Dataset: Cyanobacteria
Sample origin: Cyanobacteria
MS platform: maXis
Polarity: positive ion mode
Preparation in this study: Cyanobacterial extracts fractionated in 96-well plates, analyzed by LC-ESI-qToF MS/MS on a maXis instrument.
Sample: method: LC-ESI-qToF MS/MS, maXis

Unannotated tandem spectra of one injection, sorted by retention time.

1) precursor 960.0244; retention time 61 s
- 459.865 ... 100
- 817.099 ... 90
- 850.064 ... 81
- 883.592 ... 81
- 362.926 ... 75
- 871.501 ... 75
- 914.587 ... 73

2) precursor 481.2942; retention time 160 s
- 226.947 ... 100
- 139.941 ... 94
- 379.006 ... 93
- 177.123 ... 91
- 198.113 ... 81
- 331.161 ... 81
- 239.041 ... 74
- 343.049 ... 74
- 328.815 ... 70
- 368.237 ... 70

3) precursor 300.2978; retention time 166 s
- 257.246 ... 100
- 209.147 ... 60
- 140.143 ... 53
- 226.180 ... 38
- 279.909 ... 34
- 298.234 ... 34
- 244.741 ... 31
- 229.991 ... 29
- 240.980 ... 29
- 285.258 ... 29

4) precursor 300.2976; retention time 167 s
- 257.241 ... 100
- 298.245 ... 84
- 283.342 ... 81
- 140.141 ... 73
- 258.243 ... 64
- 172.982 ... 62
- 298.348 ... 61
- 235.931 ... 59
- 166.075 ... 58
- 188.134 ... 56

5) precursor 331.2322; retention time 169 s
- 262.946 ... 100
- 276.984 ... 91
- 287.083 ... 84
- 209.118 ... 79
- 223.168 ... 78
- 225.110 ... 72
- 151.114 ... 69
- 273.172 ... 65
- 329.159 ... 65
- 270.054 ... 62

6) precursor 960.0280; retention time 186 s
- 825.965 ... 100
- 336.994 ... 93
- 884.297 ... 93
- 682.951 ... 91
- 690.831 ... 84
- 714.865 ... 82
- 868.838 ... 80
- 886.678 ... 79
- 755.817 ... 77
- 899.988 ... 77

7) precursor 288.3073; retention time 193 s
- 286.308 ... 100
- 144.101 ... 73
- 273.215 ... 63
- 181.988 ... 50
- 246.955 ... 48
- 208.982 ... 46
- 110.976 ... 45
- 120.101 ... 45
- 135.001 ... 43
- 201.089 ... 43

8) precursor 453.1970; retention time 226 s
- 318.951 ... 100
- 451.274 ... 97
- 169.102 ... 86
- 233.071 ... 74
- 238.107 ... 65
- 305.266 ... 63
- 368.857 ... 61
- 451.219 ... 56

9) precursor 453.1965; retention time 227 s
- 322.911 ... 100
- 256.951 ... 85
- 319.947 ... 83
- 367.991 ... 80
- 384.233 ... 78
- 250.135 ... 73
- 397.232 ... 73
- 391.294 ... 71
- 256.211 ... 66
- 384.958 ... 66

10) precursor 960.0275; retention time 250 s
- 880.769 ... 100
- 494.936 ... 90
- 823.257 ... 90
- 832.751 ... 88
- 698.967 ... 84
- 674.791 ... 82
- 807.693 ... 82
- 904.676 ... 80
- 136.004 ... 78
- 690.732 ... 78

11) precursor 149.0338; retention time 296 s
- 135.103 ... 100
- 120.078 ... 28
- 134.097 ... 27
- 105.954 ... 25
- 123.967 ... 22
- 135.124 ... 19
- 107.071 ... 19
- 132.003 ... 17
- 121.029 ... 14
- 136.114 ... 14

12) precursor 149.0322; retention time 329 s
- 135.104 ... 100
- 134.099 ... 37
- 120.078 ... 27
- 123.965 ... 17
- 96.987 ... 16
- 136.107 ... 14
- 133.960 ... 14
- 118.064 ... 13
- 133.008 ... 12

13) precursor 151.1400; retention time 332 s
- 135.103 ... 100
- 134.095 ... 46
- 120.081 ... 44
- 132.003 ... 27
- 118.969 ... 18
- 130.892 ... 18
- 120.103 ... 18
- 135.003 ... 17
- 136.108 ... 16
- 105.051 ... 14

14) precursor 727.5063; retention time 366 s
- 437.900 ... 100
- 460.863 ... 84
- 484.811 ... 79
- 132.988 ... 73
- 391.117 ... 73
- 723.950 ... 73
- 340.264 ... 71
- 543.814 ... 71
- 725.396 ... 68
- 362.974 ... 66

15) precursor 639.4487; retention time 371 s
- 243.127 ... 100
- 199.093 ... 97
- 513.870 ... 88
- 451.791 ... 85
- 136.083 ... 83
- 518.944 ... 83
- 313.125 ... 78
- 350.895 ... 78
- 563.114 ... 78
- 398.110 ... 77

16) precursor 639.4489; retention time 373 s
- 501.856 ... 100
- 635.449 ... 88
- 634.459 ... 74
- 261.224 ... 72
- 636.444 ... 71
- 364.943 ... 70
- 556.057 ... 70
- 186.094 ... 65
- 566.826 ... 65
- 123.940 ... 62

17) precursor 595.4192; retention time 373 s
- 171.065 ... 100
- 402.884 ... 96
- 207.136 ... 93
- 574.437 ... 91
- 549.008 ... 85
- 258.917 ... 84
- 127.036 ... 82
- 523.755 ... 82
- 327.080 ... 80
- 172.073 ... 76

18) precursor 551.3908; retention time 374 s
- 425.209 ... 100
- 514.840 ... 63
- 517.978 ... 56
- 426.235 ... 55
- 177.114 ... 53
- 287.142 ... 50
- 479.288 ... 50
- 510.515 ... 48
- 201.078 ... 46
- 466.241 ... 46

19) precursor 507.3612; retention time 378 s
- 293.131 ... 100
- 288.924 ... 98
- 284.840 ... 92
- 421.212 ... 92
- 449.979 ... 92
- 463.262 ... 90
- 462.222 ... 88
- 361.232 ... 86
- 408.911 ... 86
- 505.360 ... 86

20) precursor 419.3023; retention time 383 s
- 351.144 ... 100
- 293.131 ... 97
- 155.076 ... 85
- 243.108 ... 85
- 228.197 ... 83
- 220.930 ... 75
- 396.182 ... 73
- 193.991 ... 68
- 417.249 ... 63
- 295.199 ... 58

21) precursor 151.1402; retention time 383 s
- 135.103 ... 100
- 134.093 ... 28
- 120.081 ... 18
- 107.070 ... 15
- 136.106 ... 14
- 125.119 ... 12
- 106.067 ... 10
- 117.062 ... 10
- 132.003 ... 9
- 121.086 ... 9

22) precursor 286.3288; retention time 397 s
- 284.331 ... 100
- 284.288 ... 35
- 183.068 ... 27
- 269.296 ... 25
- 199.146 ... 24
- 247.086 ... 24
- 255.896 ... 22
- 268.083 ... 22
- 111.116 ... 21
- 225.156 ... 20

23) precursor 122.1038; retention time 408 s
- 107.072 ... 100
- 106.070 ... 29
- 101.039 ... 29
- 104.072 ... 21
- 103.054 ... 21
- 120.081 ... 20

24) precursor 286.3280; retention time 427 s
- 284.292 ... 100
- 284.330 ... 84
- 188.116 ... 36
- 200.108 ... 32
- 246.199 ... 32
- 132.983 ... 31
- 160.135 ... 31
- 135.003 ... 30
- 266.269 ... 30
- 169.155 ... 29

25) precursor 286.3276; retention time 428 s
- 284.294 ... 100
- 284.332 ... 43
- 98.109 ... 34
- 191.158 ... 29
- 284.159 ... 27
- 200.007 ... 25
- 277.006 ... 25
- 239.239 ... 25
- 265.896 ... 25
- 262.974 ... 24

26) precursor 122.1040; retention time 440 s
- 107.071 ... 100
- 106.062 ... 92
- 104.011 ... 54
- 120.080 ... 48
- 72.012 ... 45
- 91.054 ... 45
- 95.066 ... 42

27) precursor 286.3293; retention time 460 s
- 284.330 ... 100
- 169.196 ... 45
- 103.076 ... 42
- 283.163 ... 42
- 269.075 ... 40
- 149.127 ... 39
- 273.214 ... 39
- 284.295 ... 39
- 283.193 ... 38
- 132.987 ... 37

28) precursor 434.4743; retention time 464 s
- 407.433 ... 100
- 408.433 ... 88
- 415.251 ... 86
- 140.142 ... 78
- 259.900 ... 54
- 320.870 ... 53
- 361.358 ... 49
- 362.912 ... 48
- 381.962 ... 48
- 149.020 ... 42

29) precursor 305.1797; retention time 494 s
- 303.137 ... 100
- 152.145 ... 58
- 220.937 ... 57
- 263.905 ... 57
- 303.229 ... 57
- 179.875 ... 51
- 238.957 ... 49
- 149.022 ... 47
- 303.196 ... 44
- 157.046 ... 43

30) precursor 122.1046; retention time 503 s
- 107.072 ... 100
- 106.063 ... 59
- 120.082 ... 46
- 84.994 ... 38
- 103.954 ... 31
- 112.994 ... 29

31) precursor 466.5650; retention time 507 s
- 243.946 ... 100
- 463.288 ... 56
- 332.961 ... 49
- 351.901 ... 49
- 463.784 ... 44
- 464.276 ... 43
- 309.200 ... 42
- 188.107 ... 41
- 158.965 ... 40
- 264.958 ... 40

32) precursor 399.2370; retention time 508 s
- 169.138 ... 100
- 307.865 ... 100
- 329.246 ... 100
- 397.354 ... 96
- 243.076 ... 88
- 121.096 ... 84
- 352.401 ... 82
- 275.074 ... 80
- 325.864 ... 71

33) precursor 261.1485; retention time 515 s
- 259.115 ... 100
- 203.051 ... 60
- 111.116 ... 55
- 131.005 ... 55
- 125.095 ... 51
- 243.095 ... 50
- 64.884 ... 47
- 205.132 ... 47
- 259.283 ... 44
- 186.091 ... 40

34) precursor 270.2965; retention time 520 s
- 195.139 ... 100
- 207.898 ... 59
- 245.084 ... 59
- 167.067 ... 56
- 228.957 ... 49
- 251.194 ... 49
- 135.004 ... 47
- 227.061 ... 47

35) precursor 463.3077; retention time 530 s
- 463.302 ... 100
- 123.942 ... 56
- 232.130 ... 47
- 452.788 ... 46
- 90.974 ... 43
- 460.305 ... 43
- 189.085 ... 39
- 258.893 ... 39
- 397.025 ... 35
- 200.009 ... 34

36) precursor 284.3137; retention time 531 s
- 167.141 ... 100
- 129.137 ... 60
- 209.188 ... 57
- 227.097 ... 55
- 180.035 ... 52
- 222.993 ... 52
- 271.203 ... 49
- 187.848 ... 48
- 267.155 ... 48
- 281.177 ... 48

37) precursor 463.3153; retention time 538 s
- 309.934 ... 100
- 399.236 ... 93
- 288.923 ... 82
- 326.909 ... 82
- 310.726 ... 80
- 342.294 ... 80
- 381.291 ... 80
- 321.727 ... 79
- 401.158 ... 75
- 421.301 ... 75

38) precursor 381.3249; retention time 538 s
- 217.083 ... 100
- 151.170 ... 90
- 226.946 ... 86
- 254.286 ... 84
- 379.254 ... 83
- 203.868 ... 81
- 339.161 ... 81
- 221.038 ... 78
- 243.935 ... 76
- 379.210 ... 76

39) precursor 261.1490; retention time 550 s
- 130.120 ... 100
- 199.134 ... 97
- 208.135 ... 81
- 159.083 ... 76
- 259.124 ... 68
- 259.052 ... 65
- 259.077 ... 43

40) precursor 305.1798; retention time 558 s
- 245.093 ... 100
- 303.137 ... 81
- 220.941 ... 77
- 231.087 ... 75
- 280.086 ... 75
- 285.877 ... 68
- 165.092 ... 67
- 250.153 ... 65
- 196.970 ... 61

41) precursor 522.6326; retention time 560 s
- 520.329 ... 100
- 519.352 ... 88
- 157.047 ... 81
- 184.892 ... 74
- 231.929 ... 68
- 216.919 ... 66
- 319.967 ... 64
- 453.165 ... 64
- 226.957 ... 62
- 245.115 ... 62

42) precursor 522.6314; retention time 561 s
- 520.579 ... 100
- 173.155 ... 56
- 185.892 ... 50
- 214.153 ... 47
- 405.846 ... 47
- 519.463 ... 46
- 302.937 ... 45
- 519.422 ... 44
- 329.235 ... 43
- 351.143 ... 43

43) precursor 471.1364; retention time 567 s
- 172.116 ... 100
- 116.053 ... 78
- 469.294 ... 45
- 294.017 ... 30
- 117.053 ... 29
- 200.958 ... 27
- 129.985 ... 26
- 132.982 ... 26
- 343.128 ... 25
- 265.956 ... 23

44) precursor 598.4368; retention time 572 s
- 596.402 ... 100
- 595.375 ... 97
- 595.925 ... 40
- 430.922 ... 27
- 210.122 ... 24
- 226.949 ... 23
- 509.440 ... 23
- 587.458 ... 21
- 324.146 ... 20
- 587.917 ... 20

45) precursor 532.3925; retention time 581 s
- 529.873 ... 100
- 530.319 ... 70
- 521.368 ... 69
- 530.882 ... 55
- 530.383 ... 52
- 330.928 ... 50
- 395.734 ... 50
- 133.085 ... 49
- 178.116 ... 46
- 320.186 ... 44

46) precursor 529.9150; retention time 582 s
- 521.359 ... 100
- 395.226 ... 62
- 528.395 ... 57
- 521.876 ... 56
- 527.393 ... 55
- 522.863 ... 53
- 166.086 ... 44
- 527.293 ... 43
- 499.274 ... 40
- 119.097 ... 39

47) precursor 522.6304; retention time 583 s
- 519.842 ... 100
- 371.158 ... 88
- 231.089 ... 80
- 452.768 ... 80
- 494.462 ... 80
- 253.147 ... 78
- 485.292 ... 78
- 453.264 ... 76
- 420.887 ... 75
- 519.288 ... 75

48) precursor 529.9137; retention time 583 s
- 521.859 ... 100
- 527.393 ... 94
- 521.366 ... 90
- 459.274 ... 53
- 380.280 ... 50
- 254.135 ... 49
- 395.731 ... 49
- 466.251 ... 45
- 522.353 ... 44
- 175.950 ... 43

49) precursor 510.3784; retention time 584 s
- 508.582 ... 100
- 507.322 ... 21
- 499.360 ... 13
- 508.330 ... 13
- 499.861 ... 11
- 471.099 ... 10
- 508.366 ... 10
- 507.800 ... 10
- 441.304 ... 9
- 471.145 ... 8

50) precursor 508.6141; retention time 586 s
- 210.119 ... 100
- 506.338 ... 77
- 273.802 ... 53
- 505.858 ... 52
- 254.143 ... 50
- 307.921 ... 50
- 265.169 ... 49
- 270.221 ... 49
- 188.113 ... 47
- 371.170 ... 46

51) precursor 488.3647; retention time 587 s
- 485.296 ... 100
- 485.788 ... 100
- 351.194 ... 73
- 486.300 ... 69
- 188.097 ... 68
- 390.813 ... 64
- 440.897 ... 64
- 144.075 ... 62
- 169.198 ... 60
- 200.950 ... 60

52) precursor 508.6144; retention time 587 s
- 144.080 ... 100
- 373.208 ... 79
- 188.097 ... 54
- 314.245 ... 44
- 227.245 ... 43
- 289.930 ... 42
- 423.245 ... 41
- 254.140 ... 40
- 381.297 ... 37
- 441.295 ... 37

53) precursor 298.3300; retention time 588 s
- 252.875 ... 100
- 184.887 ... 95
- 196.089 ... 70
- 133.084 ... 65
- 161.143 ... 61
- 95.050 ... 60
- 266.183 ... 59
- 207.095 ... 57
- 229.126 ... 57
- 258.260 ... 54

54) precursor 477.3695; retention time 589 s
- 270.969 ... 100
- 173.121 ... 85
- 351.200 ... 85
- 475.396 ... 82
- 446.270 ... 78
- 456.748 ... 75
- 459.266 ... 75
- 475.312 ... 73
- 473.112 ... 72
- 135.008 ... 69

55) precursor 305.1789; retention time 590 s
- 123.047 ... 100
- 156.081 ... 79
- 91.056 ... 69
- 235.908 ... 67
- 303.098 ... 62
- 246.095 ... 58
- 287.242 ... 58
- 241.191 ... 57
- 167.023 ... 54
- 159.116 ... 53

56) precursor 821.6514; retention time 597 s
- 226.954 ... 100
- 148.067 ... 66
- 366.145 ... 61
- 416.237 ... 60
- 361.075 ... 57
- 533.747 ... 56
- 584.158 ... 56
- 158.980 ... 55
- 244.972 ... 55
- 362.928 ... 55

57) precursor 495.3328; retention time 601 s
- 226.951 ... 100
- 455.138 ... 29
- 158.966 ... 29
- 362.925 ... 24
- 455.295 ... 20
- 294.939 ... 16
- 410.081 ... 16
- 425.184 ... 16
- 227.965 ... 15
- 481.097 ... 15

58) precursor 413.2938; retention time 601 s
- 371.162 ... 100
- 349.174 ... 78
- 149.040 ... 63
- 175.963 ... 59
- 245.064 ... 48
- 355.066 ... 46
- 411.353 ... 46
- 210.099 ... 45
- 219.212 ... 41
- 281.167 ... 41

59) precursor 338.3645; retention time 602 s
- 321.313 ... 100
- 322.321 ... 36
- 303.301 ... 33
- 109.103 ... 32
- 100.078 ... 30
- 168.146 ... 28
- 170.160 ... 28
- 219.212 ... 27
- 179.180 ... 27
- 93.070 ... 26

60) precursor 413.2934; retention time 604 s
- 171.007 ... 100
- 411.332 ... 83
- 411.397 ... 76
- 150.130 ... 71
- 371.152 ... 70
- 181.159 ... 65
- 135.007 ... 64
- 255.187 ... 60
- 364.863 ... 58
- 146.115 ... 53

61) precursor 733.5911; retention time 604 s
- 226.952 ... 100
- 731.414 ... 71
- 347.177 ... 62
- 167.008 ... 60
- 430.919 ... 45
- 312.305 ... 44
- 515.901 ... 43
- 583.274 ... 41
- 401.232 ... 40
- 498.909 ... 40

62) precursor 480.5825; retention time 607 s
- 441.301 ... 100
- 166.086 ... 79
- 256.313 ... 79
- 332.141 ... 79
- 366.225 ... 79
- 343.138 ... 76
- 235.092 ... 74
- 413.254 ... 73
- 209.041 ... 69
- 478.263 ... 69

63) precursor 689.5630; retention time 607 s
- 158.959 ... 100
- 687.483 ... 99
- 409.280 ... 86
- 417.281 ... 77
- 672.475 ... 77
- 329.171 ... 76
- 350.939 ... 75
- 381.303 ... 75
- 477.307 ... 75
- 551.155 ... 75

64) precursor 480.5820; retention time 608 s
- 107.969 ... 100
- 441.287 ... 86
- 442.298 ... 65
- 477.284 ... 58
- 218.032 ... 55
- 242.277 ... 54
- 372.163 ... 51
- 439.128 ... 50
- 476.329 ... 49
- 477.181 ... 49

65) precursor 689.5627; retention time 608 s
- 226.947 ... 100
- 687.425 ... 68
- 686.439 ... 64
- 430.917 ... 58
- 397.359 ... 54
- 246.908 ... 52
- 236.146 ... 43
- 229.141 ... 40
- 130.987 ... 39
- 255.231 ... 39

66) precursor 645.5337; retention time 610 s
- 642.377 ... 100
- 643.357 ... 99
- 371.163 ... 90
- 435.188 ... 78
- 471.100 ... 77
- 613.411 ... 72
- 172.115 ... 63
- 444.901 ... 61
- 505.853 ... 61
- 149.093 ... 60

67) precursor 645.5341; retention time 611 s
- 226.950 ... 100
- 643.493 ... 47
- 557.286 ... 35
- 294.935 ... 34
- 388.844 ... 30
- 611.425 ... 30
- 641.587 ... 30
- 416.736 ... 29
- 480.537 ... 29
- 507.169 ... 29

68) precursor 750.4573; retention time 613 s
- 709.377 ... 100
- 711.380 ... 62
- 710.383 ... 41
- 712.378 ... 23
- 226.953 ... 9
- 631.424 ... 6
- 693.352 ... 5
- 713.392 ... 5

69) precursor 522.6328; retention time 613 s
- 520.584 ... 100
- 455.277 ... 75
- 117.966 ... 56
- 200.953 ... 55
- 280.313 ... 55
- 381.296 ... 49
- 504.327 ... 47
- 158.965 ... 46
- 270.319 ... 46
- 355.152 ... 45

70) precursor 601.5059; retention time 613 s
- 226.954 ... 100
- 598.384 ... 70
- 598.424 ... 68
- 243.945 ... 45
- 247.141 ... 43
- 311.004 ... 42
- 393.228 ... 42
- 400.904 ... 42
- 600.000 ... 41
- 265.966 ... 39

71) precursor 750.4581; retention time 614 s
- 709.379 ... 100
- 710.383 ... 54
- 711.378 ... 50
- 712.380 ... 18
- 693.353 ... 14
- 713.378 ... 5
- 695.358 ... 4

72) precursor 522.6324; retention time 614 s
- 520.585 ... 100
- 519.333 ... 48
- 180.089 ... 40
- 520.327 ... 40
- 385.891 ... 35
- 490.287 ... 34
- 321.108 ... 33
- 403.235 ... 33
- 504.301 ... 33
- 336.277 ... 32

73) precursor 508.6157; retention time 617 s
- 438.235 ... 100
- 226.952 ... 93
- 441.297 ... 88
- 471.112 ... 83
- 357.154 ... 71
- 505.337 ... 71
- 232.988 ... 68
- 469.340 ... 68
- 494.226 ... 68
- 124.110 ... 67

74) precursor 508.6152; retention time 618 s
- 371.160 ... 100
- 226.949 ... 84
- 439.145 ... 81
- 256.302 ... 64
- 440.152 ... 62
- 254.288 ... 59
- 381.184 ... 58
- 334.815 ... 51
- 471.805 ... 48
- 483.788 ... 45

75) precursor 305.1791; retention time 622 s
- 238.905 ... 100
- 303.138 ... 82
- 91.055 ... 80
- 150.137 ... 74
- 303.105 ... 69
- 216.894 ... 58
- 249.148 ... 58
- 285.185 ... 55
- 259.082 ... 51
- 173.095 ... 47

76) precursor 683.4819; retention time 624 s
- 226.958 ... 100
- 335.227 ... 80
- 613.335 ... 79
- 564.634 ... 75
- 303.155 ... 64
- 318.951 ... 64
- 251.124 ... 63
- 382.137 ... 63
- 649.443 ... 61
- 242.937 ... 59

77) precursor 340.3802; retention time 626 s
- 326.177 ... 100
- 247.113 ... 55
- 118.971 ... 53
- 210.216 ... 46
- 122.092 ... 44
- 327.176 ... 44
- 338.210 ... 44
- 297.266 ... 42
- 294.228 ... 41
- 154.167 ... 38

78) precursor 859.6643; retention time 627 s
- 441.296 ... 100
- 442.301 ... 18
- 226.951 ... 18
- 443.298 ... 11
- 362.930 ... 7
- 587.938 ... 7
- 447.898 ... 7
- 445.337 ... 6
- 203.170 ... 6
- 474.120 ... 6

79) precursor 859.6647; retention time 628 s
- 441.297 ... 100
- 442.299 ... 30
- 226.952 ... 9
- 515.886 ... 6
- 158.967 ... 5
- 265.963 ... 5
- 315.156 ... 5
- 362.921 ... 5
- 454.500 ... 4
- 444.318 ... 4

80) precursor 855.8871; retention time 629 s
- 441.297 ... 100
- 442.299 ... 35
- 226.952 ... 11
- 362.920 ... 7
- 719.837 ... 6
- 566.907 ... 5
- 430.920 ... 5
- 316.191 ... 5
- 158.960 ... 5
- 166.982 ... 5

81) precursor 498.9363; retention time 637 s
- 226.949 ... 100
- 362.926 ... 32
- 441.298 ... 19
- 158.963 ... 18
- 294.939 ... 14
- 495.568 ... 12
- 496.538 ... 10
- 227.951 ... 9
- 90.976 ... 9
- 109.011 ... 9

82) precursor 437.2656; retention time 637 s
- 371.158 ... 100
- 300.962 ... 97
- 369.208 ... 76
- 315.095 ... 74
- 315.155 ... 73
- 372.154 ... 67
- 185.889 ... 66
- 302.966 ... 66
- 309.112 ... 64
- 349.173 ... 63

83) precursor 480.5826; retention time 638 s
- 441.297 ... 100
- 442.298 ... 27
- 149.027 ... 5
- 333.214 ... 4

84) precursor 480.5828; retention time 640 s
- 441.298 ... 100
- 442.299 ... 38
- 315.148 ... 8
- 478.322 ... 7
- 411.237 ... 5
- 148.988 ... 5
- 411.169 ... 5
- 370.892 ... 5
- 189.124 ... 5
- 446.780 ... 5

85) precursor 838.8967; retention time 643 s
- 226.951 ... 100
- 702.860 ... 23
- 566.890 ... 19
- 158.966 ... 17
- 421.236 ... 15
- 430.913 ... 15
- 287.974 ... 12
- 771.488 ... 12
- 567.891 ... 12
- 273.192 ... 12

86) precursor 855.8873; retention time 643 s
- 441.297 ... 100
- 442.300 ... 21
- 226.950 ... 12
- 443.302 ... 6

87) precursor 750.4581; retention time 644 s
- 709.379 ... 100
- 711.380 ... 55
- 710.383 ... 36
- 712.382 ... 14
- 226.949 ... 6
- 693.350 ... 6
- 713.387 ... 4

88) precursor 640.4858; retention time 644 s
- 283.263 ... 100
- 226.950 ... 79
- 637.964 ... 66
- 255.229 ... 49
- 558.964 ... 44
- 637.384 ... 40
- 303.110 ... 35
- 357.150 ... 35
- 638.630 ... 35
- 581.515 ... 34

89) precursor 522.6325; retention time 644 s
- 270.318 ... 100
- 456.314 ... 68
- 485.304 ... 60
- 455.373 ... 55
- 393.919 ... 49
- 216.913 ... 45
- 339.323 ... 45
- 108.079 ... 44
- 462.066 ... 44
- 519.321 ... 44

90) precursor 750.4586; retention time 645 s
- 709.381 ... 100
- 711.380 ... 61
- 710.382 ... 60
- 712.382 ... 23
- 713.385 ... 7
- 695.345 ... 7
- 693.350 ... 6
- 226.952 ... 5

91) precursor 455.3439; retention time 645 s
- 453.516 ... 100
- 385.892 ... 87
- 330.171 ... 83
- 413.274 ... 82
- 158.958 ... 80
- 226.252 ... 78
- 361.163 ... 77
- 387.790 ... 77
- 300.356 ... 73
- 317.169 ... 72

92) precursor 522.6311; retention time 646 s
- 520.326 ... 100
- 503.296 ... 66
- 455.312 ... 59
- 205.101 ... 53
- 388.845 ... 51
- 516.823 ... 50
- 159.036 ... 47
- 218.920 ... 47
- 226.951 ... 47
- 464.311 ... 47

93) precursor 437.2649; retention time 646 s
- 435.230 ... 100
- 149.023 ... 67
- 240.098 ... 67
- 320.862 ... 67
- 214.258 ... 65
- 346.794 ... 64
- 270.310 ... 62
- 357.357 ... 61
- 127.106 ... 60
- 253.872 ... 58

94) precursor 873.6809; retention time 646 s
- 455.312 ... 100
- 441.296 ... 77
- 442.299 ... 39
- 456.318 ... 26
- 226.949 ... 23
- 443.303 ... 12
- 265.962 ... 11
- 454.507 ... 11
- 439.502 ... 10
- 457.271 ... 10

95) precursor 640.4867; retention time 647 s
- 283.267 ... 100
- 638.465 ... 69
- 226.951 ... 54
- 311.297 ... 47
- 569.312 ... 42
- 251.181 ... 37
- 637.965 ... 37
- 638.411 ... 37
- 489.892 ... 34
- 638.562 ... 32

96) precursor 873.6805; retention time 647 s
- 455.314 ... 100
- 441.298 ... 98
- 226.950 ... 39
- 442.300 ... 37
- 456.320 ... 25
- 457.273 ... 22
- 158.965 ... 21
- 455.380 ... 18
- 454.496 ... 16
- 673.884 ... 16

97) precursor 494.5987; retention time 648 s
- 455.314 ... 100
- 226.951 ... 70
- 492.293 ... 33
- 455.126 ... 22
- 362.927 ... 21
- 456.310 ... 19
- 492.549 ... 16
- 158.964 ... 16
- 430.909 ... 16
- 358.174 ... 15

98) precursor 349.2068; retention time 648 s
- 261.191 ... 100
- 347.198 ... 89
- 279.122 ... 79
- 226.947 ... 77
- 236.939 ... 77
- 235.055 ... 71

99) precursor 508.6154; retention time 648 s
- 441.297 ... 100
- 442.303 ... 57
- 492.537 ... 21
- 438.231 ... 17
- 282.317 ... 16
- 464.512 ... 16
- 439.149 ... 14
- 243.936 ... 13
- 232.127 ... 13
- 443.203 ... 13

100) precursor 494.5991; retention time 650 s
- 455.311 ... 100
- 456.314 ... 29
- 226.951 ... 27
- 491.339 ... 7
- 457.321 ... 6
- 240.277 ... 5
- 166.088 ... 5
- 321.211 ... 5
- 492.508 ... 5
- 158.963 ... 4
